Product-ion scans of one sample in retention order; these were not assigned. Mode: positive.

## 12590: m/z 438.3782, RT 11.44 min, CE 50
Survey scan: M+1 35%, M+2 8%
strong (>30%): 90.9676 109.5695 150.0725 150.7614 306.5701

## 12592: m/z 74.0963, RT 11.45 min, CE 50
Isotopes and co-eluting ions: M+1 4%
strong (>30%): 74.0964
medium (5-30%): 46.0651

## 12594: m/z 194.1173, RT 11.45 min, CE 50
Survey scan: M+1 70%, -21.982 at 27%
strong (>30%): 135.0440 194.1177
medium (5-30%): 58.0651 107.0490

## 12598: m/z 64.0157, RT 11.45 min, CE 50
strong (>30%): 42.4416 42.7276 45.0606 45.1655 47.8105 50.1574 52.8899 55.2139 56.4971 56.6553

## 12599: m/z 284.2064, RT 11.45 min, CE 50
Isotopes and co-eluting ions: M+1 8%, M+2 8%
strong (>30%): 50.7412 51.4053 94.5879 161.7974 185.2312 245.8829 281.4279

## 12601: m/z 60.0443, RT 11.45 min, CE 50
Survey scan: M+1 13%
strong (>30%): 43.0178 60.0443
weak (<5%): 42.0337

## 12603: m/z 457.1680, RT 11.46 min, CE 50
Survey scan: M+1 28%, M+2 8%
strong (>30%): 58.0653 126.0247 127.0325 217.0541 310.1173 326.1122

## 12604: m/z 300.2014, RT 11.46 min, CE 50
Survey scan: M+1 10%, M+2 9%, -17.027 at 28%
strong (>30%): 55.7858 59.9551 97.1575 117.2913 168.0038 234.3029 255.4108

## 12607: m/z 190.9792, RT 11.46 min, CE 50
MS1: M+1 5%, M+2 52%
strong (>30%): 67.3841 96.1981 105.9632 145.6466

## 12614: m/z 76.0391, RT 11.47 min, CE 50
strong (>30%): 52.3489 55.1561 57.9431 62.7881 67.0651 76.0392

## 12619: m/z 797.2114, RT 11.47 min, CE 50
strong (>30%): 84.0808 86.0960 110.0717 129.1026
medium (5-30%): 120.0814 170.9407 454.2223

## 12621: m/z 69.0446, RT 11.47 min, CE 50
strong (>30%): 69.0447
medium (5-30%): 46.4647

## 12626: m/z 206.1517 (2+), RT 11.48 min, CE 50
strong (>30%): 84.0807 206.1520
medium (5-30%): 58.0651 60.0807 70.0651 241.1546
weak (<5%): 59.0729 128.1070 138.0915 184.1565

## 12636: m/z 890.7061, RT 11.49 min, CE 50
strong (>30%): 466.9334 487.6566 546.5582 575.8002 596.9169 615.3797 617.8362 635.9171 735.6190 811.9205

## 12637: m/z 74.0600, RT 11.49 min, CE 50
strong (>30%): 46.0651

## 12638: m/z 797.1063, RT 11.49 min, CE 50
strong (>30%): 2170.4792 3605.1436

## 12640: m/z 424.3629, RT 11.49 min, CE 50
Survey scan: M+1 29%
strong (>30%): 55.3211 106.2542 234.6800 414.8631

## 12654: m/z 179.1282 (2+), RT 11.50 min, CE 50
strong (>30%): 54.4234 55.2270 60.1201 72.4110 74.7969 107.7718 139.1122 147.6700

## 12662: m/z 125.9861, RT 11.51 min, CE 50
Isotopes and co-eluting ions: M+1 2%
strong (>30%): 108.0447
medium (5-30%): 75.5591 82.6138 84.9592 88.8098 90.1737

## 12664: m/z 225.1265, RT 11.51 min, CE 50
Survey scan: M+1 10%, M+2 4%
strong (>30%): 58.0652 168.0693 225.1249
medium (5-30%): 58.7162 60.6831 65.2846 123.3415 148.7047

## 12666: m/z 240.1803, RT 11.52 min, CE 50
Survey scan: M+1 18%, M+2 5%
strong (>30%): 61.8296 90.3621

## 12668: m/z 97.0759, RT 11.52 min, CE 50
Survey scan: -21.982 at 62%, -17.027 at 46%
strong (>30%): 97.0760
medium (5-30%): 41.9188

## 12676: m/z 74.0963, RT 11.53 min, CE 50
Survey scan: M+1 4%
strong (>30%): 74.0964
medium (5-30%): 46.0651

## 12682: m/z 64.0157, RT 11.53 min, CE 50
strong (>30%): 41.7290 41.7606

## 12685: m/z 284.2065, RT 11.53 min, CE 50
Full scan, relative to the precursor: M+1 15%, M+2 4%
strong (>30%): 54.9201 117.0728 183.1247 211.6081 228.4174

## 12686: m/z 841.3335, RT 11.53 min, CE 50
strong (>30%): 747.7231

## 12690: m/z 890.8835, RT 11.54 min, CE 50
strong (>30%): 890.5842 4991.5542

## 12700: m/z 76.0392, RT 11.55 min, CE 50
strong (>30%): 40.9189 42.6213 45.3989 53.0064 76.0395

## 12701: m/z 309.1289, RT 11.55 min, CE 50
strong (>30%): 51.0575 55.0321 59.0493 71.0774 219.1333 299.1636

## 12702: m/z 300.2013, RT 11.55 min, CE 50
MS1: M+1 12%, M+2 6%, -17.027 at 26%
strong (>30%): 89.0596 116.8411 237.1574 298.1519

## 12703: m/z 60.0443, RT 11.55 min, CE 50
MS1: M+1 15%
strong (>30%): 43.0178 60.0444
weak (<5%): 42.0338

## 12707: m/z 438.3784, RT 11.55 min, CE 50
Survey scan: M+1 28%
strong (>30%): 132.8609 174.9030 349.9167

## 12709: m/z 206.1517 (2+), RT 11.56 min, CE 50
strong (>30%): 58.0651 84.0807 206.1519
medium (5-30%): 60.0808 70.0651 184.1570 241.1542
weak (<5%): 128.1070 138.0916 183.1492

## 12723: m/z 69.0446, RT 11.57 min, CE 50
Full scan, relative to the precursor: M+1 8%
strong (>30%): 69.0447
medium (5-30%): 61.0832 63.4329

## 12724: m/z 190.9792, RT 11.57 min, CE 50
strong (>30%): 45.9683 65.6292 94.6264 154.5224

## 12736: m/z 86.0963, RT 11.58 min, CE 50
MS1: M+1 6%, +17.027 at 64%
strong (>30%): 86.0967
medium (5-30%): 63.4735

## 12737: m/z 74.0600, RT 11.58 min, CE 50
strong (>30%): 46.0651
medium (5-30%): 74.0600

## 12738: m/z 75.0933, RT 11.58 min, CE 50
strong (>30%): 41.4788 46.0650 47.0684

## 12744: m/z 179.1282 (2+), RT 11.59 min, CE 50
strong (>30%): 67.0544 70.0653 84.0807 92.0782
medium (5-30%): 85.0649 147.6121 152.0703 179.1278 228.1714 229.1539

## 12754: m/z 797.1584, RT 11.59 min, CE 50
strong (>30%): 84.0804 110.0714
medium (5-30%): 416.4739 502.0945

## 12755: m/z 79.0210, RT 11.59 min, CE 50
strong (>30%): 79.0211
medium (5-30%): 55.7434

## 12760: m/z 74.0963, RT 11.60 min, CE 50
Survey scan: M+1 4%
strong (>30%): 74.0964
medium (5-30%): 46.0651

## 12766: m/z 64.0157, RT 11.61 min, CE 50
strong (>30%): 50.0991 61.0849

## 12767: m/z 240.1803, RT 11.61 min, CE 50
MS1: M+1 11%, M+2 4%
strong (>30%): 63.4622 89.0597 91.6409 137.5943

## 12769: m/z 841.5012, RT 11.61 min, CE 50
strong (>30%): 514.5427 646.0662

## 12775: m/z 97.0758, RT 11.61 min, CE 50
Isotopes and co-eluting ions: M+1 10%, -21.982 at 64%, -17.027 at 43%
strong (>30%): 97.0759
medium (5-30%): 80.9807

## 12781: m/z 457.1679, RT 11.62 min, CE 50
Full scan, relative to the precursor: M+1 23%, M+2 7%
strong (>30%): 58.0651 98.0791 127.0327 184.9204 310.1173 326.1094

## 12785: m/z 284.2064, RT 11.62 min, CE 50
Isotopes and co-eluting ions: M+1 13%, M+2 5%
strong (>30%): 50.7391 54.2011 64.2492 141.5664 193.8431

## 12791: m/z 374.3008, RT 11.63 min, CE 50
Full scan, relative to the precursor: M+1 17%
strong (>30%): 61.3609 112.7559 140.4347 149.3563 178.5228 206.9726 257.5596 334.1284

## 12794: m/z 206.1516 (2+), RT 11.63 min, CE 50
strong (>30%): 206.1520
medium (5-30%): 58.0651 60.0807 70.0651 84.0807 184.1573 241.1546
weak (<5%): 128.1068 138.0913 183.1494

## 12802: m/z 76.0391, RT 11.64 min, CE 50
strong (>30%): 49.8277 52.4280 60.8154 61.9479 65.6304 76.0393

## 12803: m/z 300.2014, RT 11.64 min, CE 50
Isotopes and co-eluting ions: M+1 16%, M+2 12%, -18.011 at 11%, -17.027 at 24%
strong (>30%): 52.1726 53.5380 59.6379 89.0601 158.3825

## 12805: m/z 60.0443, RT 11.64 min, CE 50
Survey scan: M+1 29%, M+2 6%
strong (>30%): 43.0178 60.0443
weak (<5%): 42.0338

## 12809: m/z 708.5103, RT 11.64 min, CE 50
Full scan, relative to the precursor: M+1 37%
strong (>30%): 161.1050 327.0768 383.1406 439.2032 495.2682 551.3282 607.3953

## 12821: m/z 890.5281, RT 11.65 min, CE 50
strong (>30%): 601.5081 880.6195

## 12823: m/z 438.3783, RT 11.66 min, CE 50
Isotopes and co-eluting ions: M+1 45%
strong (>30%): 51.7833 78.7978 95.6402 100.0280 106.9474 119.5414 131.3826 218.4034 234.7252 346.0589

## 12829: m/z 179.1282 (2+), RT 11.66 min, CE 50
strong (>30%): 70.0651 84.0807 152.0706 179.1289 228.1710
medium (5-30%): 67.0541 85.0645 92.0780 147.6127 229.1534

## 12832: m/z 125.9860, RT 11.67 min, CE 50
strong (>30%): 84.9596 87.0858 93.0639 108.0443

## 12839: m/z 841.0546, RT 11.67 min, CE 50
strong (>30%): 531.5509 724.4171

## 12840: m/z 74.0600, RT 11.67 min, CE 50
strong (>30%): 46.0651

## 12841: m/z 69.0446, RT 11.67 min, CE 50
strong (>30%): 69.0447
medium (5-30%): 46.8178

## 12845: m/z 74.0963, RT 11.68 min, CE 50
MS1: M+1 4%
strong (>30%): 74.0964
medium (5-30%): 46.0651

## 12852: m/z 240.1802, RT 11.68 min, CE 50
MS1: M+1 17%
strong (>30%): 50.9728 58.0653 220.1130

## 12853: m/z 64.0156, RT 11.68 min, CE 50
strong (>30%): 41.9793 42.6229 48.6707 48.8267

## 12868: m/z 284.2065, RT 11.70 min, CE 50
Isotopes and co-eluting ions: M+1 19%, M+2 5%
strong (>30%): 53.2842 60.3783 204.3228

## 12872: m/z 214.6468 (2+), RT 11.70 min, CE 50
strong (>30%): 84.0806 85.7750 105.2731 110.9243 145.2386 152.0696 163.2054 214.6479 404.6595

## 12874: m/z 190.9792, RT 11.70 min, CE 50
strong (>30%): 44.3088 52.9669 68.4162 87.3321 105.9637

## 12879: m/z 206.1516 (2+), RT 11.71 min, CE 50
strong (>30%): 206.1519
medium (5-30%): 58.0651 60.0807 70.0651 84.0807 184.1569 241.1541
weak (<5%): 128.1069 138.0916 183.1492

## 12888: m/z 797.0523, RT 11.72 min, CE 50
strong (>30%): 439.5983

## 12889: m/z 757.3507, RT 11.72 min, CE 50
strong (>30%): 84.0802 110.0714 690.3134 700.5697

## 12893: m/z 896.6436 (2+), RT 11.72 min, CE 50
strong (>30%): 228.4287 385.6935 402.5970 829.3666

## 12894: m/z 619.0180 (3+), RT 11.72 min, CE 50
strong (>30%): 190.9088 248.5889 251.5730 380.7430 494.8587 584.4094 674.2639 1098.7152 1443.7843 1746.3965

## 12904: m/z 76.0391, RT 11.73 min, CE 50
strong (>30%): 58.0652 76.0393

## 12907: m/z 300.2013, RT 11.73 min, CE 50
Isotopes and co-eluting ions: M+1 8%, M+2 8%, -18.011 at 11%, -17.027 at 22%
strong (>30%): 51.2359 68.7412 75.7924 109.5694 182.2773 277.1543

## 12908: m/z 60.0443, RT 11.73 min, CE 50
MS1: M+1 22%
strong (>30%): 43.0178 60.0443
weak (<5%): 42.0338 48.5937

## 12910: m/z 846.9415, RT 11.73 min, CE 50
strong (>30%): 110.0706 264.9871 297.8799 741.9139

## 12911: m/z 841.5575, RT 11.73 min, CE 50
strong (>30%): 994.7780 1170.4056 5753.0571

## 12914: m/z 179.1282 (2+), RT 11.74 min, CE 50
strong (>30%): 70.0651 84.0807 152.0705 179.1287 228.1707
medium (5-30%): 67.0542 85.0648 92.0783 147.6126 229.1535

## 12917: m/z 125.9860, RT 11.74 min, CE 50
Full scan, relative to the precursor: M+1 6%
strong (>30%): 108.0446
medium (5-30%): 52.0583 84.9597 101.0466 105.9432

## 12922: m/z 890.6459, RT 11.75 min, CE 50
strong (>30%): 586.3341

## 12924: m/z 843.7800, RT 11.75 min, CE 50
strong (>30%): 110.0713 120.0801 125.0975 227.2066 373.2239
medium (5-30%): 93.0456

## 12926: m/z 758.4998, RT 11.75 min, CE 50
strong (>30%): 127.3096 174.5594 516.0544

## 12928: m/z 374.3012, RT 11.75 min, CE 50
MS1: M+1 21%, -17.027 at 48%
strong (>30%): 85.6417 94.4578 120.8015 165.2340

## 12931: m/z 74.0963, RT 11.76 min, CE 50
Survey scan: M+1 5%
strong (>30%): 74.0964
medium (5-30%): 46.0651

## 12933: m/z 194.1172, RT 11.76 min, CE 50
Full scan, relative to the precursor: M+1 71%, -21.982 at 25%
strong (>30%): 58.0652 135.0441 194.1173
medium (5-30%): 107.0492

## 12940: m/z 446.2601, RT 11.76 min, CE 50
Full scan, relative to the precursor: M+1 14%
strong (>30%): 70.0650
medium (5-30%): 58.9659 91.0382 254.2926

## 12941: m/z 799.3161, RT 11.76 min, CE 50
strong (>30%): 95.8821 110.0710 233.2336 392.5592

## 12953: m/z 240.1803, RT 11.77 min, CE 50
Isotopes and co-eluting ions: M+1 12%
strong (>30%): 58.0654 91.8706 120.1180

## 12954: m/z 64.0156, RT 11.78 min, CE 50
strong (>30%): 41.9154 44.6183 46.2025 48.0311 49.8051 50.9913 53.1880 56.5787 57.7101 61.6194

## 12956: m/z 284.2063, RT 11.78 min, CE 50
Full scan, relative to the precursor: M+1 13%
strong (>30%): 53.3994 64.6617 76.4802 162.6939 196.1006 218.0236 265.4165

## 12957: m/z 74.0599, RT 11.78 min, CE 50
strong (>30%): 46.0651
weak (<5%): 74.0601

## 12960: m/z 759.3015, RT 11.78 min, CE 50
strong (>30%): 86.0960 149.1420 165.9156 235.0009 273.7727 339.9585 445.8735

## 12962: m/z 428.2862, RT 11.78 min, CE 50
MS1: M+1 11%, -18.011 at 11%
strong (>30%): 70.0653 84.0808 85.0284 89.0005 234.0121 272.9719 275.3135 323.6602 428.2853

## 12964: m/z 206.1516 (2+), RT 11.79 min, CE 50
strong (>30%): 84.0807 206.1518
medium (5-30%): 58.0651 60.0807 70.0650 184.1569 241.1543
weak (<5%): 128.1071 138.0907 183.1490

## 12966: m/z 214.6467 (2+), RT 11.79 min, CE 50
strong (>30%): 70.0652 84.0806 90.0546 214.6482 228.1717
medium (5-30%): 58.0648 152.0698 294.2194 322.2124 357.2516

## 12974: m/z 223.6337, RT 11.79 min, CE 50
strong (>30%): 67.6920 70.0652 84.0811

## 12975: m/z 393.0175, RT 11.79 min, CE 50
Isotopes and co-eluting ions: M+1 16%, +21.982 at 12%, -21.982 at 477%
strong (>30%): 52.0546 64.0254 142.9480 181.0098 322.2530

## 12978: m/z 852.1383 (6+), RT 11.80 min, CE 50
strong (>30%): 390.5038 949.6611 3520.3425

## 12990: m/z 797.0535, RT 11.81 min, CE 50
strong (>30%): 534.0486

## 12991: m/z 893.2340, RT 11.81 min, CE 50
strong (>30%): 110.0712 117.6576 186.2489 312.7726 680.7513

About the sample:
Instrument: Thermo Orbitrap Exploris 240
Run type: pooled QC
Sample: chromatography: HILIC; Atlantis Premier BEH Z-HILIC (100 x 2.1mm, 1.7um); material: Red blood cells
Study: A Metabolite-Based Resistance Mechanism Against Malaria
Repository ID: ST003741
